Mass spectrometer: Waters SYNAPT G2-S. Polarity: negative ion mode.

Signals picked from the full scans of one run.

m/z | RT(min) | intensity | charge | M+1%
569.087 | 5.81 | 2.9e5 | - | -
278.997 | 5.81 | 2.0e5 | - | -
201.111 | 5.81 | 1.8e5 | - | -
366.010 | 5.81 | 1.8e5 | - | -
471.186 | 5.81 | 1.3e5 | - | -
493.141 | 5.84 | 2.7e5 | - | -
258.991 | 5.84 | 2.1e5 | - | -
349.998 | 5.84 | 1.3e5 | - | -
276.985 | 5.84 | 1.3e5 | - | -
263.057 | 5.88 | 5.3e5 | - | -
237.079 | 5.88 | 4.2e5 | - | -
268.075 | 5.88 | 3.0e5 | - | -
297.114 | 5.88 | 2.5e5 | - | -
273.001 | 5.88 | 2.1e5 | - | -
291.089 | 5.88 | 1.1e5 | - | -
209.046 | 5.88 | 9.4e4 | - | -
589.002 | 5.91 | 6.0e5 | - | -
359.124 | 5.91 | 5.9e5 | - | -
299.082 | 5.91 | 3.8e5 | - | -
469.079 | 5.91 | 3.6e5 | - | -
379.032 | 5.91 | 3.1e5 | - | -
493.052 | 5.91 | 2.9e5 | - | -
251.060 | 5.91 | 2.6e5 | - | -
205.050 | 5.91 | 2.6e5 | - | -
239.000 | 5.91 | 1.5e5 | - | -
314.016 | 5.91 | 1.5e5 | - | -
309.147 | 5.94 | 2.1e5 | - | -
517.120 | 5.94 | 1.7e5 | - | -
401.145 | 5.94 | 1.1e5 | - | -
390.059 | 5.99 | 3.0e5 | - | -
335.112 | 5.99 | 2.0e5 | - | -
615.083 | 5.99 | 9.7e4 | - | -
292.118 | 6.02 | 4.6e5 | - | -
477.173 | 6.02 | 4.3e5 | 1 | 34
366.081 | 6.02 | 4.1e5 | - | -
390.064 | 6.02 | 4.0e5 | - | -
226.017 | 6.02 | 3.1e5 | - | -
541.260 | 6.02 | 2.4e5 | - | -
510.234 | 6.02 | 1.9e5 | - | -
351.116 | 6.02 | 1.3e5 | - | -
248.004 | 6.06 | 6.0e5 | - | -
343.134 | 6.06 | 5.8e5 | - | -
349.143 | 6.06 | 5.3e5 | - | -
239.058 | 6.06 | 3.6e5 | - | -
688.243 | 6.06 | 3.5e5 | - | -
427.188 | 6.06 | 2.9e5 | - | -
396.086 | 6.06 | 2.6e5 | - | -
439.161 | 6.06 | 1.9e5 | - | -
339.053 | 6.06 | 1.8e5 | - | -
363.175 | 6.09 | 5.7e5 | - | -
592.168 | 6.09 | 4.0e5 | - | -
565.134 | 6.09 | 3.8e5 | - | -
443.184 | 6.09 | 3.7e5 | - | -
481.194 | 6.09 | 1.4e5 | - | -
778.278 | 6.09 | 1.1e5 | - | -
397.003 | 6.12 | 3.6e5 | - | -
433.116 | 6.12 | 2.6e5 | - | -
281.062 | 6.12 | 2.4e5 | - | -
285.135 | 6.12 | 1.5e5 | - | -
465.128 | 6.16 | 1.3e5 | - | -
301.146 | 6.19 | 5.2e5 | - | -
331.092 | 6.22 | 4.9e5 | - | -
655.254 | 6.22 | 2.8e5 | - | -
231.029 | 6.22 | 2.1e5 | - | -
276.983 | 6.22 | 1.8e5 | - | -
233.012 | 6.22 | 1.4e5 | - | -
553.100 | 6.26 | 3.1e5 | - | -
621.188 | 6.26 | 1.8e5 | - | -
287.154 | 6.26 | 1.6e5 | - | -
509.227 | 6.29 | 5.4e5 | - | -
583.114 | 6.29 | 3.5e5 | - | -
209.045 | 6.29 | 3.2e5 | - | -
282.993 | 6.29 | 2.8e5 | - | -
275.022 | 6.29 | 2.6e5 | - | -
436.070 | 6.34 | 5.4e5 | - | -
240.124 | 6.34 | 3.6e5 | - | -
318.102 | 6.34 | 1.9e5 | - | -
313.036 | 6.34 | 1.7e5 | - | -
284.094 | 6.37 | 2.5e5 | - | -
240.033 | 6.37 | 2.4e5 | - | -
435.071 | 6.37 | 2.3e5 | - | -
229.016 | 6.37 | 2.3e5 | - | -
237.079 | 6.37 | 2.2e5 | - | -
306.979 | 6.41 | 3.9e5 | - | -
285.006 | 6.41 | 3.9e5 | - | -
295.099 | 6.41 | 3.2e5 | - | -
273.043 | 6.41 | 2.8e5 | - | -
293.011 | 6.41 | 2.7e5 | - | -
172.052 | 6.41 | 1.7e5 | - | -
191.073 | 6.41 | 1.7e5 | - | -
284.020 | 6.41 | 1.7e5 | - | -
320.119 | 6.44 | 6.0e5 | - | -
370.129 | 6.44 | 4.7e5 | - | -
379.035 | 6.44 | 3.9e5 | - | -
333.098 | 6.44 | 3.7e5 | - | -
207.069 | 6.44 | 1.9e5 | - | -
555.110 | 6.44 | 1.7e5 | - | -
547.259 | 6.44 | 1.3e5 | - | -
439.066 | 6.44 | 1.2e5 | - | -
344.029 | 6.44 | 1.1e5 | - | -
767.233 | 6.47 | 5.8e5 | - | -
426.181 | 6.47 | 5.5e5 | - | -
271.063 | 6.47 | 5.3e5 | - | -
201.112 | 6.47 | 2.1e5 | - | -
132.047 | 6.47 | 2.1e5 | - | -
625.188 | 6.51 | 5.8e5 | - | -
431.193 | 6.51 | 5.6e5 | - | -
541.117 | 6.51 | 4.5e5 | - | -
258.132 | 6.51 | 4.1e5 | - | -
297.007 | 6.51 | 3.9e5 | - | -
233.084 | 6.51 | 3.2e5 | - | -
445.029 | 6.51 | 2.1e5 | - | -
756.274 | 6.51 | 1.3e5 | - | -
553.125 | 6.54 | 5.4e5 | - | -
569.107 | 6.54 | 4.0e5 | - | -
684.245 | 6.54 | 3.3e5 | - | -
599.079 | 6.54 | 2.8e5 | - | -
179.070 | 6.54 | 2.8e5 | - | -
430.051 | 6.54 | 2.8e5 | - | -
633.093 | 6.54 | 2.3e5 | - | -
683.038 | 6.54 | 2.1e5 | - | -
164.047 | 6.54 | 1.9e5 | - | -
418.201 | 6.57 | 5.1e5 | - | -
545.250 | 6.57 | 5.0e5 | - | -
395.141 | 6.57 | 4.8e5 | - | -
508.106 | 6.57 | 3.9e5 | - | -
463.198 | 6.57 | 3.8e5 | - | -
771.265 | 6.57 | 3.8e5 | - | -
428.193 | 6.57 | 2.8e5 | - | -
383.198 | 6.57 | 2.3e5 | - | -
365.073 | 6.57 | 2.3e5 | - | -
587.225 | 6.57 | 1.9e5 | - | -
305.117 | 6.57 | 1.7e5 | - | -
769.251 | 6.57 | 1.7e5 | - | -
485.071 | 6.57 | 1.3e5 | - | -
316.121 | 6.57 | 1.3e5 | - | -
270.136 | 6.61 | 5.2e5 | - | -
499.233 | 6.61 | 5.1e5 | - | -
384.112 | 6.61 | 3.7e5 | - | -
332.112 | 6.61 | 3.5e5 | - | -
247.062 | 6.61 | 3.2e5 | - | -
287.160 | 6.61 | 3.0e5 | - | -
469.078 | 6.61 | 2.8e5 | - | -
585.110 | 6.61 | 2.7e5 | - | -
307.082 | 6.61 | 2.5e5 | - | -
655.242 | 6.61 | 1.9e5 | - | -
221.084 | 6.61 | 1.7e5 | - | -
446.198 | 6.61 | 1.6e5 | - | -
313.167 | 6.61 | 1.5e5 | - | -
437.067 | 6.61 | 1.4e5 | - | -
685.263 | 6.64 | 5.7e5 | 1 | 38
481.205 | 6.64 | 5.5e5 | - | -
519.062 | 6.64 | 3.8e5 | - | -
385.146 | 6.64 | 3.7e5 | - | -
623.183 | 6.64 | 2.9e5 | - | -
657.272 | 6.64 | 2.3e5 | - | -
425.081 | 6.64 | 2.3e5 | - | -
773.276 | 6.64 | 2.2e5 | - | -
335.041 | 6.64 | 2.1e5 | - | -
313.104 | 6.64 | 2.1e5 | - | -
609.088 | 6.64 | 1.7e5 | - | -
439.070 | 6.69 | 5.9e5 | - | -
353.124 | 6.69 | 4.0e5 | - | -
394.077 | 6.69 | 3.5e5 | - | -
390.063 | 6.69 | 3.4e5 | - | -
371.120 | 6.69 | 3.4e5 | - | -
475.038 | 6.69 | 3.3e5 | - | -
331.088 | 6.69 | 2.3e5 | - | -
181.053 | 6.69 | 2.0e5 | - | -
251.056 | 6.69 | 1.8e5 | - | -
421.058 | 6.72 | 5.8e5 | - | -
403.162 | 6.72 | 5.6e5 | - | -
358.132 | 6.72 | 4.0e5 | - | -
573.230 | 6.72 | 3.7e5 | - | -
551.246 | 6.72 | 3.2e5 | - | -
193.036 | 6.72 | 2.1e5 | - | -
555.228 | 6.72 | 2.0e5 | - | -
225.147 | 6.75 | 6.0e5 | - | -
395.168 | 6.75 | 4.9e5 | - | -
306.135 | 6.75 | 2.9e5 | - | -
390.165 | 6.75 | 2.2e5 | - | -
829.302 | 6.79 | 5.2e5 | - | -
297.114 | 6.79 | 5.1e5 | - | -
289.162 | 6.79 | 2.3e5 | - | -
1166.260 | 6.82 | 5.5e5 | - | -
320.150 | 6.82 | 4.4e5 | - | -
315.171 | 6.82 | 3.4e5 | - | -
710.293 | 6.82 | 2.7e5 | - | -
334.131 | 6.86 | 4.5e5 | - | -
545.250 | 6.86 | 2.2e5 | - | -
155.107 | 6.89 | 4.0e5 | - | -
335.182 | 6.89 | 3.9e5 | - | -
199.097 | 6.89 | 3.4e5 | - | -
272.095 | 6.89 | 2.7e5 | - | -
260.095 | 6.89 | 2.7e5 | - | -
243.124 | 6.89 | 2.3e5 | - | -
397.180 | 6.92 | 5.1e5 | - | -
262.110 | 6.92 | 4.9e5 | - | -
383.201 | 6.92 | 4.5e5 | - | -
337.196 | 6.92 | 3.8e5 | - | -
418.194 | 6.92 | 3.5e5 | - | -
285.131 | 6.92 | 1.9e5 | - | -
417.202 | 6.96 | 5.3e5 | - | -
289.039 | 6.96 | 4.8e5 | - | -
356.146 | 6.96 | 4.6e5 | - | -
245.137 | 6.96 | 3.8e5 | - | -
397.060 | 6.96 | 3.5e5 | - | -
555.223 | 6.96 | 3.2e5 | - | -
291.142 | 6.96 | 3.1e5 | - | -
430.203 | 6.96 | 3.1e5 | - | -
357.148 | 6.96 | 2.8e5 | - | -
211.042 | 6.96 | 2.6e5 | - | -
419.131 | 6.96 | 2.5e5 | - | -
379.032 | 6.96 | 1.9e5 | - | -
232.995 | 6.96 | 1.5e5 | - | -
483.227 | 6.99 | 5.5e5 | - | -
432.211 | 6.99 | 5.5e5 | - | -
195.050 | 6.99 | 2.7e5 | - | -
358.137 | 6.99 | 2.6e5 | - | -
571.113 | 6.99 | 2.3e5 | - | -
542.234 | 6.99 | 2.2e5 | - | -
281.067 | 6.99 | 1.9e5 | - | -
269.011 | 6.99 | 1.7e5 | - | -
469.079 | 7.04 | 4.1e5 | - | -
265.072 | 7.04 | 3.7e5 | - | -
283.153 | 7.04 | 2.8e5 | - | -
294.098 | 7.04 | 2.4e5 | - | -
245.081 | 7.04 | 2.3e5 | - | -
311.024 | 7.04 | 2.2e5 | - | -
400.144 | 7.04 | 2.1e5 | - | -
111.008 | 7.04 | 1.3e5 | - | -
692.277 | 7.07 | 4.9e5 | - | -
270.079 | 7.07 | 3.7e5 | - | -
318.099 | 7.07 | 3.5e5 | - | -
374.160 | 7.07 | 3.0e5 | - | -
310.038 | 7.07 | 2.6e5 | - | -
299.181 | 7.07 | 1.9e5 | - | -
323.021 | 7.07 | 1.5e5 | - | -
187.006 | 7.07 | 9.8e4 | - | -
693.285 | 7.10 | 5.6e5 | - | -
438.185 | 7.10 | 3.6e5 | - | -
1165.513 | 7.10 | 3.1e5 | - | -
346.131 | 7.10 | 3.0e5 | - | -
659.300 | 7.10 | 2.5e5 | - | -
193.036 | 7.14 | 6.1e5 | - | -
569.187 | 7.14 | 5.0e5 | - | -
285.079 | 7.14 | 4.1e5 | - | -
244.042 | 7.14 | 3.4e5 | - | -
271.154 | 7.14 | 2.9e5 | - | -
817.332 | 7.14 | 2.5e5 | - | -
643.281 | 7.14 | 2.4e5 | - | -
835.344 | 7.14 | 2.2e5 | - | -
245.043 | 7.14 | 1.9e5 | - | -
213.111 | 7.14 | 1.7e5 | - | -
235.099 | 7.17 | 5.2e5 | - | -
385.180 | 7.17 | 4.8e5 | - | -
447.248 | 7.17 | 4.1e5 | - | -
307.085 | 7.17 | 3.7e5 | - | -
254.138 | 7.17 | 3.7e5 | - | -
351.107 | 7.17 | 3.2e5 | - | -
391.195 | 7.17 | 3.2e5 | - | -
283.085 | 7.17 | 3.0e5 | - | -
290.103 | 7.17 | 2.2e5 | - | -
386.168 | 7.17 | 2.1e5 | - | -
355.132 | 7.21 | 5.8e5 | - | -
541.245 | 7.21 | 5.3e5 | 1 | 31
699.262 | 7.21 | 4.4e5 | - | -
113.024 | 7.21 | 4.3e5 | - | -
337.038 | 7.21 | 4.0e5 | - | -
471.235 | 7.21 | 2.7e5 | - | -
323.071 | 7.21 | 1.9e5 | - | -
229.142 | 7.21 | 1.7e5 | - | -
392.203 | 7.21 | 1.6e5 | - | -
400.125 | 7.24 | 5.5e5 | - | -
439.187 | 7.24 | 4.1e5 | - | -
613.250 | 7.24 | 3.9e5 | - | -
394.155 | 7.24 | 3.3e5 | - | -
547.245 | 7.24 | 2.5e5 | - | -
275.006 | 7.24 | 2.5e5 | - | -
769.251 | 7.24 | 2.4e5 | - | -
253.144 | 7.24 | 2.0e5 | - | -
265.143 | 7.24 | 1.6e5 | - | -
172.993 | 7.24 | 1.5e5 | - | -
203.073 | 7.24 | 1.4e5 | - | -
405.205 | 7.24 | 1.3e5 | - | -
665.239 | 7.27 | 5.3e5 | 1 | 39
347.112 | 7.27 | 4.4e5 | - | -
181.052 | 7.27 | 3.2e5 | - | -
316.122 | 7.27 | 3.0e5 | - | -
302.147 | 7.27 | 2.7e5 | - | -
318.176 | 7.27 | 2.5e5 | - | -
315.085 | 7.27 | 1.6e5 | - | -
583.095 | 7.27 | 1.6e5 | - | -
179.071 | 7.27 | 1.5e5 | - | -
487.250 | 7.27 | 1.4e5 | - | -
229.057 | 7.31 | 5.9e5 | - | -
377.176 | 7.31 | 5.5e5 | - | -
236.004 | 7.31 | 3.9e5 | - | -
369.223 | 7.31 | 3.8e5 | - | -
412.196 | 7.31 | 3.7e5 | - | -
292.154 | 7.31 | 3.7e5 | - | -
613.104 | 7.31 | 3.6e5 | - | -
339.208 | 7.31 | 2.4e5 | - | -
453.056 | 7.31 | 2.3e5 | - | -
353.062 | 7.31 | 2.3e5 | - | -
274.109 | 7.31 | 2.3e5 | - | -
393.164 | 7.31 | 2.1e5 | - | -
289.143 | 7.31 | 2.1e5 | - | -
361.135 | 7.31 | 2.1e5 | - | -
421.223 | 7.31 | 1.9e5 | - | -
458.215 | 7.31 | 1.9e5 | - | -
312.173 | 7.31 | 1.8e5 | - | -
267.157 | 7.31 | 1.6e5 | - | -
269.174 | 7.31 | 1.4e5 | - | -
461.204 | 7.34 | 4.6e5 | - | -
263.095 | 7.34 | 4.6e5 | - | -
296.097 | 7.34 | 3.5e5 | - | -
287.148 | 7.34 | 3.3e5 | - | -
239.091 | 7.34 | 2.2e5 | - | -
219.047 | 7.34 | 2.1e5 | - | -
204.024 | 7.34 | 2.0e5 | - | -
640.193 | 7.34 | 1.9e5 | - | -
293.013 | 7.34 | 1.8e5 | - | -
400.188 | 7.34 | 1.8e5 | - | -
203.013 | 7.34 | 1.4e5 | - | -
593.226 | 7.34 | 1.4e5 | - | -
351.050 | 7.39 | 4.3e5 | - | -
313.110 | 7.39 | 3.5e5 | - | -
355.969 | 7.39 | 3.3e5 | - | -
239.001 | 7.39 | 2.5e5 | - | -
515.083 | 7.39 | 2.4e5 | - | -
319.188 | 7.39 | 2.3e5 | - | -
442.219 | 7.39 | 2.2e5 | - | -
424.169 | 7.39 | 1.9e5 | - | -
323.176 | 7.39 | 1.4e5 | - | -
431.043 | 7.39 | 1.2e5 | - | -
272.094 | 7.42 | 5.9e5 | - | -
503.187 | 7.42 | 5.2e5 | 1 | 26
318.135 | 7.42 | 4.4e5 | - | -
253.123 | 7.42 | 3.6e5 | - | -
398.159 | 7.42 | 3.1e5 | - | -
307.079 | 7.42 | 2.3e5 | - | -
388.997 | 7.42 | 1.8e5 | - | -
345.104 | 7.42 | 1.8e5 | - | -
148.051 | 7.45 | 1.2e5 | - | -
367.138 | 7.49 | 4.6e5 | - | -
227.128 | 7.49 | 4.4e5 | - | -
237.146 | 7.49 | 2.0e5 | - | -
254.137 | 7.52 | 4.1e5 | - | -
351.149 | 7.52 | 4.0e5 | - | -
267.088 | 7.52 | 3.6e5 | - | -
629.164 | 7.52 | 2.9e5 | - | -
388.172 | 7.52 | 2.6e5 | - | -
612.189 | 7.52 | 2.0e5 | - | -
386.166 | 7.52 | 1.4e5 | - | -
273.079 | 7.56 | 6.0e5 | - | -
545.144 | 7.56 | 5.2e5 | - | -
259.097 | 7.56 | 4.8e5 | - | -
559.212 | 7.56 | 4.7e5 | - | -
327.050 | 7.59 | 4.7e5 | - | -
357.155 | 7.59 | 4.2e5 | - | -
317.031 | 7.59 | 4.0e5 | - | -
445.035 | 7.59 | 3.6e5 | - | -
215.071 | 7.59 | 3.6e5 | - | -
569.094 | 7.59 | 3.1e5 | - | -
212.128 | 7.59 | 3.0e5 | - | -
298.019 | 7.59 | 2.6e5 | - | -
312.170 | 7.59 | 2.0e5 | - | -
319.192 | 7.59 | 1.8e5 | - | -
315.091 | 7.59 | 1.4e5 | - | -
213.010 | 7.59 | 8.8e4 | - | -
249.146 | 7.62 | 5.7e5 | - | -
287.197 | 7.62 | 4.7e5 | - | -
191.074 | 7.62 | 3.8e5 | - | -
400.177 | 7.62 | 3.0e5 | - | -
572.120 | 7.62 | 1.3e5 | - | -
380.152 | 7.62 | 9.5e4 | - | -
201.112 | 7.66 | 5.9e5 | - | -
523.228 | 7.66 | 5.1e5 | - | -
487.190 | 7.66 | 4.0e5 | - | -
585.111 | 7.66 | 2.6e5 | - | -
526.240 | 7.66 | 2.0e5 | - | -
336.222 | 7.66 | 1.3e5 | - | -
169.122 | 7.69 | 3.1e5 | - | -
271.155 | 7.69 | 2.6e5 | - | -
358.165 | 7.69 | 2.3e5 | - | -
355.142 | 7.69 | 2.0e5 | - | -
533.170 | 7.69 | 1.4e5 | - | -
541.105 | 7.69 | 1.2e5 | - | -
337.193 | 7.69 | 1.2e5 | - | -
476.040 | 7.69 | 1.2e5 | - | -
381.101 | 7.69 | 1.2e5 | - | -
299.094 | 7.74 | 6.1e5 | - | -
320.126 | 7.74 | 5.6e5 | - | -
384.180 | 7.74 | 3.1e5 | - | -
383.179 | 7.74 | 2.2e5 | - | -
248.989 | 7.74 | 2.2e5 | - | -
276.130 | 7.74 | 1.8e5 | - | -
337.073 | 7.74 | 1.7e5 | - | -
570.103 | 7.74 | 1.0e5 | - | -
